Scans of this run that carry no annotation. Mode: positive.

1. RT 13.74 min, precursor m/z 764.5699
764.571 100 | 102.129 93 | 746.767 7 | 762.165 4 | 718.717 3 | 705.052 3 | 60.082 3 | 490.849 2

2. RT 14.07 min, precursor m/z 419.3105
149.023 100 | 230.890 77 | 214.917 72 | 229.891 65 | 247.954 61 | 156.888 38 | 359.175 29 | 341.174 28 | 140.918 27 | 84.962 27 | 232.889 25 | 271.793 25 | 253.873 24 | 378.088 24 | 71.091 23 | 176.997 23 | 158.888 23 | 170.928 23 | 220.997 23 | 186.927 21 | 312.925 19 | 244.862 18

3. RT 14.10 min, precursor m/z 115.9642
74.099 100 | 74.939 99 | 57.937 81 | 58.067 24 | 55.937 11 | 59.933 9 | 75.927 7 | 72.085 7 | 56.967 5 | 71.932 4 | 85.944 3 | 98.961 3 | 88.116 3 | 75.002 3 | 73.874 3 | 75.053 3 | 72.939 3 | 55.947 3 | 97.955 2 | 57.889 2 | 115.965 2 | 73.932 2

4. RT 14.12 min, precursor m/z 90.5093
57.937 100 | 72.939 17 | 83.939 11 | 55.936 9 | 56.967 8 | 81.938 8 | 84.945 4 | 58.059 3 | 55.982 2

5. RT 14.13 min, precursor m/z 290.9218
156.889 100 | 230.891 46 | 84.960 44 | 186.897 22 | 112.899 18 | 201.909 12 | 244.911 7 | 174.900 6 | 155.905 5 | 175.861 5 | 136.914 5 | 188.906 4 | 127.887 3 | 130.868 3 | 147.854 3 | 128.899 3 | 172.873 3 | 177.862 3 | 201.883 3 | 143.860 2 | 56.968 2 | 145.858 2

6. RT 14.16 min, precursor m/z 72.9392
72.937 100 | 55.057 87 | 55.938 61 | 58.043 40 | 57.035 28 | 55.932 12 | 56.413 3 | 55.208 3

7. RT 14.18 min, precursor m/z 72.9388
55.937 100 | 58.044 87 | 72.939 63 | 55.056 60 | 53.041 41 | 57.037 20

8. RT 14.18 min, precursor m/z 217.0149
100.932 100 | 72.939 57 | 142.943 50 | 144.867 48 | 118.944 41 | 143.857 39 | 170.864 37 | 111.047 35 | 114.983 34 | 56.943 28 | 155.072 28 | 114.952 25 | 171.869 25 | 141.860 21 | 199.846 21 | 55.057 21 | 114.944 20 | 112.962 20 | 127.868 19 | 173.081 18 | 83.051 16 | 70.960 16

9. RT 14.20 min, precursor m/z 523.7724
318.792 100 | 274.802 35 | 419.719 33 | 184.074 32 | 289.815 18 | 483.109 17 | 435.737 17 | 360.784 14 | 215.787 14 | 375.750 14 | 273.790 13 | 335.166 12 | 435.703 11 | 433.780 11 | 464.718 10 | 319.804 10 | 391.726 9 | 337.174 9 | 334.803 9 | 317.798 8 | 345.736 8 | 347.735 8

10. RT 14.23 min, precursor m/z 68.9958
55.937 100 | 56.937 2

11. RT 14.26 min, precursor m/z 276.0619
160.954 100 | 172.862 89 | 143.859 71 | 142.942 68 | 144.864 65 | 170.867 60 | 217.863 52 | 100.934 47 | 118.943 43 | 72.940 37 | 162.832 36 | 159.947 36 | 217.013 35 | 130.977 35 | 127.863 29 | 128.872 27 | 216.871 27 | 55.936 27 | 113.963 24 | 215.881 24 | 131.982 23 | 114.948 22

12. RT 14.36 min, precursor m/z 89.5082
81.939 100 | 55.937 52 | 72.938 14 | 71.931 8 | 82.069 5 | 56.083 2 | 82.091 2 | 56.944 2

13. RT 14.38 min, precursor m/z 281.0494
150.027 100 | 248.987 92 | 151.027 91 | 265.020 70 | 240.068 61 | 149.023 60 | 281.046 58 | 170.868 39 | 200.877 32 | 160.968 28 | 244.867 27 | 143.860 25 | 190.999 23 | 199.047 22 | 121.033 22 | 184.872 21 | 220.865 20 | 123.034 19 | 127.859 17 | 118.932 17 | 171.870 16 | 145.860 16

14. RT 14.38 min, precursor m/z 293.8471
172.861 100 | 252.822 52 | 130.979 45 | 143.856 42 | 127.861 32 | 141.864 31 | 55.937 25 | 253.057 25 | 174.031 24 | 217.016 23 | 170.868 22 | 128.869 22 | 72.936 20 | 215.857 20 | 200.870 19 | 144.867 19 | 162.829 17 | 201.863 16 | 176.859 15 | 216.876 15 | 234.835 14 | 234.875 14

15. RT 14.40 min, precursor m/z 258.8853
143.859 100 | 127.864 95 | 144.866 77 | 217.860 65 | 132.973 45 | 55.937 41 | 142.942 39 | 160.954 37 | 172.861 37 | 171.856 35 | 173.871 35 | 72.940 34 | 159.853 33 | 100.933 31 | 118.942 30 | 111.870 26 | 161.953 24 | 101.935 22 | 199.861 22 | 189.867 21 | 56.945 19 | 114.952 19

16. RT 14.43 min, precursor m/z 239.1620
185.000 100 | 119.086 78 | 72.937 71 | 118.935 53 | 152.997 40 | 81.076 37 | 134.892 28 | 100.934 27 | 128.874 25 | 91.053 23 | 115.057 23 | 172.859 21 | 72.954 21 | 155.018 20 | 133.969 19 | 71.955 18 | 123.080 18 | 110.953 17 | 97.975 16 | 180.977 15 | 70.961 14 | 154.080 14

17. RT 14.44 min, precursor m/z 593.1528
355.071 100 | 267.000 49 | 281.049 38 | 221.083 16 | 73.048 14 | 326.968 12 | 265.010 6 | 400.979 5 | 207.024 5 | 147.065 4 | 285.018 4 | 355.104 4 | 401.002 4 | 250.961 3 | 74.064 2

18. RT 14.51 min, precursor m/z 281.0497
150.026 100 | 151.027 96 | 149.024 70 | 248.992 68 | 240.066 66 | 265.020 47 | 172.862 33 | 174.989 26 | 207.030 24 | 205.017 24 | 170.865 24 | 190.998 23 | 73.049 20 | 121.029 19 | 114.962 16 | 72.936 15 | 153.043 14 | 239.999 13 | 227.045 13 | 143.861 13 | 160.966 12 | 70.959 11

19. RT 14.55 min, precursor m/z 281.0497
151.027 100 | 149.024 68 | 150.027 63 | 281.052 61 | 240.068 55 | 248.988 47 | 265.020 45 | 172.860 34 | 205.018 26 | 174.989 26 | 190.998 18 | 174.007 14 | 153.045 13 | 227.048 13 | 123.036 13 | 122.029 13 | 114.955 12 | 207.029 10 | 73.048 10 | 113.963 9 | 143.862 9 | 223.938 9

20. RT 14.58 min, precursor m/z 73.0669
55.058 100 | 58.045 65 | 57.038 31 | 73.070 22 | 55.936 19 | 53.038 4

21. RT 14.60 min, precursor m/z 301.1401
301.142 100 | 283.057 28 | 200.858 15 | 193.008 14 | 285.051 13 | 219.035 11 | 127.006 9 | 142.958 6 | 267.026 4

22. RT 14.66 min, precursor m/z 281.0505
248.985 100 | 150.026 77 | 151.028 62 | 149.023 56 | 265.026 39 | 176.992 28 | 170.870 24 | 240.067 19 | 205.013 17 | 184.856 16 | 281.047 15 | 149.127 15 | 122.033 13 | 73.049 13 | 57.073 9 | 143.855 7 | 121.030 7 | 116.975 7 | 72.944 5 | 70.956 5 | 65.042 5 | 56.944 5

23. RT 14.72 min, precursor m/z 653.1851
355.069 100 | 267.000 29 | 221.082 21 | 281.049 16 | 326.962 9 | 371.100 8 | 653.191 8 | 400.993 7 | 147.062 7 | 73.049 6 | 415.045 4 | 326.985 3 | 400.969 3 | 577.132 3

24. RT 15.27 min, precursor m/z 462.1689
341.019 100 | 429.090 40 | 147.066 22 | 445.117 21 | 324.986 20 | 207.035 13 | 73.049 10 | 266.998 2 | 359.033 2

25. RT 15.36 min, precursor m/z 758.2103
281.052 100 | 341.014 49 | 429.085 38 | 503.098 31 | 355.068 24 | 415.042 22 | 207.031 17 | 221.084 15 | 147.066 15 | 326.967 9 | 415.015 8 | 503.118 6 | 326.992 6 | 73.048 4 | 280.177 3 | 223.058 3 | 463.697 3 | 340.993 2 | 149.048 2 | 295.103 2

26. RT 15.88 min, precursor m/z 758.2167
281.051 100 | 503.110 54 | 341.014 47 | 429.082 35 | 355.067 33 | 415.031 27 | 266.999 8 | 221.079 7 | 341.710 5 | 282.049 5 | 147.067 4 | 207.032 4 | 415.013 4 | 359.782 4 | 342.396 3 | 222.086 3 | 207.019 3 | 147.056 2

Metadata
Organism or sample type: Homo sapiens
Instrument: Q-Tof Premier
Study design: Serum metabolomics of human samples analysed by LC-MS on a Q-Tof Premier.
Method: Q-Tof Premier
Material: serum
Dataset: serum metabolomics
